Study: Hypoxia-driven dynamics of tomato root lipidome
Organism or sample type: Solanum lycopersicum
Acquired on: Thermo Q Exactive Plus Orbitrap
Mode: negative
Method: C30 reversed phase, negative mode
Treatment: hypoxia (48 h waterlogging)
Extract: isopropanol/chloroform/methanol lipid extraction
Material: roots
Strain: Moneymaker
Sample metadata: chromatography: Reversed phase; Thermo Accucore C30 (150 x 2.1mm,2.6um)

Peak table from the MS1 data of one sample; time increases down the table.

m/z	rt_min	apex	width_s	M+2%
351.0906	1.92	3.1e5	22	-
113.0231	1.92	2.2e5	19	-
115.9160	1.92	2.0e5	25	-
116.9237	1.92	1.5e5	13	-
159.0390	1.92	1.3e5	19	-
112.9883	1.92	1.2e5	45	-
327.1804	1.92	7.3e4	24	-
116.9212	1.92	6.7e4	38	-
183.0111	1.92	5.8e4	25	-
358.9764	1.94	2.8e5	24	-
134.9206	1.94	2.7e5	247	-
360.9735	1.94	2.5e5	24	-
297.1709	1.94	2.1e5	22	-
299.1499	1.94	2.1e5	21	-
115.9595	1.94	1.8e5	21	-
312.9709	1.94	1.6e5	24	-
346.1448	1.94	9.7e4	10	-
243.1964	1.94	9.6e4	19	-
595.2891	1.94	7.1e4	26	-
152.0342	1.94	6.6e4	62	-
311.1326	1.94	6.4e4	21	-
520.2676	1.94	6.2e4	8	-
413.0505	1.94	6.1e4	19	-
316.9648	1.94	5.4e4	21	-
407.0518	1.94	5.2e4	19	-
291.1604	1.97	3.4e5	25	-
326.1877	1.97	2.7e5	35	-
426.2650	1.97	1.9e5	16	-
314.9679	1.97	1.4e5	22	-
144.9164	1.97	1.3e5	32	-
194.9292	1.97	1.2e5	69	-
112.9802	1.97	1.1e5	46	-
144.9784	1.97	1.0e5	24	-
214.8588	1.97	7.5e4	78	-
102.9364	1.97	6.8e4	37	-
413.1907	1.97	6.2e4	26	-
163.9208	1.97	6.1e4	89	-
132.9714	1.97	5.9e4	37	-
148.9379	2.00	1.3e5	266	-
341.2332	2.05	7.2e4	30	-
193.9309	2.05	7.1e4	24	-
481.2020	2.07	9.8e4	16	-
296.2312	2.07	7.5e4	27	-
201.8488	2.07	6.3e4	19	-
125.0958	2.07	5.1e4	22	-
373.1689	2.10	9.6e4	22	-
202.8567	2.10	6.7e4	85	-
527.3186	2.10	6.5e4	27	-
362.0680	2.18	5.9e4	19	-
317.1693	2.21	6.2e4	22	-
351.1844	2.21	5.4e4	29	-
293.2118	2.23	3.3e5	29	-
587.3650	2.23	6.7e4	10	-
293.3458	2.23	5.8e4	14	-
538.3151	2.23	5.3e4	33	-
234.8197	2.23	5.2e4	35	-
305.2158	2.26	1.6e5	40	-
293.1965	2.26	1.2e5	14	-
144.9168	2.26	1.1e5	45	-
433.1809	2.26	9.5e4	29	-
497.1792	2.26	9.4e4	29	-
287.9037	2.26	9.2e4	46	-
441.2529	2.26	8.7e4	32	-
442.1080	2.26	8.4e4	21	-
299.7763	2.26	8.4e4	27	-
293.0170	2.26	7.9e4	13	-
452.2784	2.26	7.8e4	29	-
112.9977	2.26	7.4e4	26	-
401.8808	2.26	6.2e4	33	-
472.2702	2.29	9.7e4	32	-
438.1351	2.29	8.1e4	24	-
427.2683	2.29	5.1e4	30	-
393.1377	2.29	5.1e4	24	-
115.8792	2.31	1.5e5	21	-
116.8865	2.31	7.3e4	24	-
441.1563	2.31	6.5e4	21	-
526.3150	2.34	2.1e5	30	-
197.8072	2.34	1.6e5	16	-
294.2154	2.34	8.3e4	29	-
137.8905	2.34	7.0e4	11	-
438.2626	2.37	2.1e5	26	-
146.9301	2.37	1.2e5	153	-
388.2705	2.37	8.0e4	24	-
250.1448	2.39	3.4e5	22	-
115.9607	2.39	1.3e5	11	-
176.9124	2.39	9.4e4	8	-
144.9801	2.39	8.0e4	22	-
297.2435	2.39	7.1e4	30	-
116.9691	2.45	6.2e4	27	-
566.3366	2.47	8.8e4	29	-
571.2889	2.50	2.7e5	16	-
183.9335	2.53	5.6e4	73	-
383.1865	2.55	4.1e5	30	-
193.9308	2.55	7.4e4	26	-
469.2858	2.55	5.2e4	26	-
113.0231	2.58	1.7e5	11	-
144.9167	2.58	1.1e5	33	-
446.0827	2.58	6.3e4	18	-
219.1750	2.63	5.2e4	57	-
269.2123	2.66	1.3e5	38	-
433.2360	2.71	1.2e5	45	-
158.9675	2.71	5.9e4	11	-
353.2122	2.74	1.4e5	27	-
112.9800	2.74	9.3e4	19	-
319.2312	2.74	8.9e4	22	-
548.2994	2.74	5.1e4	38	-
484.2763	2.77	5.4e4	30	-
293.8697	2.82	1.1e5	21	-
130.9277	2.85	3.8e5	18	-
337.2056	2.85	2.5e5	14	-
483.2728	2.85	1.6e5	34	-
443.3493	2.85	6.2e4	24	-
112.9977	2.85	5.5e4	22	-
158.8921	2.87	5.6e4	27	-
578.3464	2.87	5.2e4	24	-
344.0933	2.90	1.5e5	22	-
299.0956	2.90	1.3e5	22	-
480.2732	2.90	5.1e4	11	-
115.9152	2.93	1.5e5	48	-
144.9166	2.93	1.1e5	38	-
666.0598	2.93	6.8e4	16	-
115.8795	2.95	1.2e5	13	-
144.8668	2.95	8.5e4	18	-
144.9801	2.95	7.7e4	22	-
112.9460	2.95	7.1e4	13	-
116.9691	2.95	5.6e4	21	-
585.3045	3.01	9.2e4	22	-
116.8870	3.01	5.6e4	18	-
112.9976	3.03	5.8e4	11	-
241.9134	3.06	1.1e5	16	-
113.0230	3.09	1.8e5	22	-
174.9254	3.09	1.0e5	72	-
699.3807	3.09	9.3e4	18	-
129.9351	3.09	6.7e4	83	-
233.0468	3.09	5.6e4	73	-
513.3325	3.11	6.3e4	34	-
401.2003	3.11	5.6e4	25	-
566.3463	3.14	1.7e5	30	-
100.9245	3.17	5.0e5	16	-
112.9802	3.17	1.2e5	40	-
248.9603	3.19	5.1e4	16	-
436.1195	3.19	5.1e4	10	-
445.1270	3.22	1.3e5	18	-
381.2318	3.22	1.3e5	14	-
158.9820	3.22	7.5e4	11	-
609.2720	3.22	6.3e4	16	-
583.1365	3.22	5.6e4	19	-
643.1787	3.22	5.3e4	14	-
447.1323	3.22	5.2e4	16	-
257.2122	3.24	1.4e5	18	-
144.9163	3.24	1.2e5	29	-
432.2967	3.24	8.0e4	14	-
345.2072	3.24	7.6e4	18	-
558.1017	3.24	6.7e4	16	-
353.2126	3.24	5.5e4	25	-
478.2938	3.27	1.4e5	25	-
115.9596	3.30	1.5e5	38	-
159.0391	3.30	6.8e4	41	-
130.9277	3.33	3.6e5	25	-
299.2017	3.33	1.4e5	19	-
158.9675	3.33	8.5e4	18	-
368.2806	3.33	7.9e4	22	-
218.8774	3.33	5.3e4	61	-
444.1246	3.35	4.5e5	18	-
572.3840	3.35	2.4e5	27	-
226.9781	3.35	2.0e5	56	-
428.1295	3.35	1.1e5	16	-
497.2885	3.35	1.0e5	11	-
513.3681	3.35	6.5e4	10	-
399.1268	3.38	2.0e5	19	-
473.2825	3.38	1.6e5	30	-
407.1687	3.38	5.7e4	16	-
597.1887	3.38	5.5e4	18	-
112.9805	3.40	1.3e5	35	-
115.9153	3.43	1.6e5	61	-
177.0395	3.43	5.4e4	22	-
484.3316	3.48	4.2e5	25	-
425.2580	3.48	1.3e5	6	-
634.2667	3.48	6.5e4	10	-
181.8886	3.48	5.4e4	24	-
115.9155	3.51	1.6e5	62	-
116.9237	3.51	1.0e5	110	-
277.8747	3.51	8.7e4	38	-
193.9309	3.51	7.2e4	24	-
295.2278	3.54	2.6e5	30	-
219.2776	3.54	8.9e4	8	-
469.2835	3.54	5.9e4	17	-
219.0676	3.56	1.1e5	11	-
197.8558	3.56	1.1e5	41	-
524.2994	3.59	1.2e5	13	-
219.1861	3.62	2.0e5	11	-
718.4302	3.62	6.6e4	40	-
193.0378	3.62	5.7e4	24	-
153.8674	3.62	5.6e4	25	-
401.8807	3.62	5.3e4	11	-
213.9102	3.64	1.9e5	135	-
214.9087	3.64	6.4e4	45	-
580.3619	3.64	5.1e4	25	-
155.0339	3.64	5.1e4	108	-
130.9277	3.67	3.8e5	19	-
